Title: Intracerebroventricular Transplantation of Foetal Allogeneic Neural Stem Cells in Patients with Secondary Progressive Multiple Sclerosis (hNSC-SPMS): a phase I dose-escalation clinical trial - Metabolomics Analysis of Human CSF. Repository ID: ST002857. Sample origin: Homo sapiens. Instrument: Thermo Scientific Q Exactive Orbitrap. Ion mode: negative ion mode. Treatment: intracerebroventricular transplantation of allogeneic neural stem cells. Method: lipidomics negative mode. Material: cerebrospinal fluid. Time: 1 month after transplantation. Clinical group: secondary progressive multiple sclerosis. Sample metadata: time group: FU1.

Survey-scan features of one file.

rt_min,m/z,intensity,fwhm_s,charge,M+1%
2.13,166.993,1.7e4,9,-,-
2.13,182.118,1.6e4,4,-,-
2.13,269.013,1.4e4,6,-,-
2.13,473.063,1.3e4,2,-,-
2.13,285.027,1.2e4,5,-,-
2.13,216.114,1.0e4,2,-,-
2.14,327.094,3.1e4,5,-,-
2.14,407.145,1.2e4,2,-,-
2.14,245.151,1.1e4,7,-,-
2.14,217.075,1.0e4,3,-,-
2.14,293.180,5.9e4,6,-,-
2.14,237.124,2.1e4,10,-,-
2.14,575.088,1.5e4,2,-,-
2.14,174.067,1.3e4,6,-,-
2.14,574.091,1.2e4,2,-,-
2.14,320.198,1.0e4,3,-,-
2.14,226.120,9.6e3,2,-,-
2.15,165.066,3.1e4,8,-,-
2.15,600.110,2.5e4,3,1,49
2.15,573.091,1.9e4,4,-,-
2.15,257.151,1.5e4,10,-,-
2.15,238.990,1.4e4,3,-,-
2.15,249.124,9.7e3,3,-,-
2.16,580.362,2.9e4,4,-,-
2.16,150.055,1.8e4,40,-,-
2.16,225.186,1.6e4,6,-,-
2.17,135.046,2.5e4,3,-,-
2.17,301.145,2.0e4,10,-,-
2.17,146.071,1.6e4,8,-,-
2.17,192.077,1.3e4,5,-,-
2.18,165.261,1.2e5,2,-,-
2.18,149.198,9.4e4,2,-,-
2.18,635.037,3.8e4,2,1,65
2.18,327.233,3.4e4,2,-,-
2.18,525.041,2.0e4,11,-,-
2.18,189.007,1.2e4,3,-,-
2.18,439.069,9.0e4,2,1,31
2.18,407.086,5.3e4,2,-,-
2.18,242.221,2.7e4,13,-,-
2.18,434.991,1.6e4,7,-,-
2.18,388.097,1.1e4,4,-,-
2.19,425.070,5.8e4,10,-,-
2.19,436.206,4.5e4,8,-,-
2.19,226.144,3.6e4,47,-,-
2.19,746.138,2.3e4,8,-,-
2.19,327.180,2.0e4,7,-,-
2.19,298.247,1.8e4,7,-,-
2.20,168.019,2.7e4,3,-,-
2.21,388.061,4.8e4,4,-,-
2.21,464.059,3.6e4,5,-,-
2.22,527.021,5.9e4,5,-,-
2.22,355.999,5.6e4,6,-,-
2.22,303.003,5.1e4,11,-,-
2.22,470.089,4.1e4,4,-,-
2.22,141.066,3.6e4,20,-,-
2.22,132.977,2.1e4,3,-,-
2.23,463.095,1.2e5,5,-,-
2.23,221.048,1.1e5,3,-,-
2.23,335.570,1.1e5,4,-,-
2.23,243.036,8.7e4,3,-,-
2.23,148.820,7.5e4,11,-,-
2.23,261.042,7.5e4,3,-,-
2.23,388.272,6.8e4,7,-,-
2.23,355.001,6.4e4,4,-,-
2.23,594.123,4.8e4,5,-,-
2.23,302.023,4.4e4,8,-,-
2.23,526.091,4.2e4,8,-,-
2.23,157.086,3.9e4,120,-,-
2.23,430.686,3.7e4,4,-,-
2.24,182.082,5.7e4,113,-,-
2.24,284.974,4.3e4,7,-,-
2.24,199.133,3.9e4,62,-,-
2.24,507.048,3.8e4,7,-,-
2.25,297.244,9.8e4,29,-,-
2.25,595.101,9.7e4,10,1,60
2.25,215.009,3.5e4,5,-,-
2.25,255.196,3.2e4,8,-,-
2.25,175.087,2.5e4,4,-,-
2.26,203.029,4.2e4,4,-,-
2.26,221.154,3.6e4,4,-,-
2.26,235.979,3.5e4,13,-,-
2.26,201.061,2.4e4,5,-,-
2.27,506.052,5.2e4,13,-,-
2.27,279.233,4.6e4,3,-,-
2.27,171.102,4.5e4,120,-,-
2.27,232.924,3.5e4,5,-,-
2.27,597.100,4.2e4,2,-,-
2.27,157.061,2.3e4,12,-,-
2.28,391.020,8.8e4,4,-,-
2.28,378.004,6.4e4,3,-,-
2.28,283.029,5.6e4,4,-,-
2.28,271.228,3.2e4,8,-,-
2.28,200.173,2.7e4,7,-,-
2.28,281.249,2.4e4,2,-,-
2.29,493.069,9.2e4,3,-,-
2.29,179.056,4.7e4,6,-,-
2.29,455.049,3.1e4,3,-,-
2.29,197.093,3.0e4,9,-,-
2.29,191.082,2.9e4,4,-,-
2.30,433.102,6.2e4,4,-,-
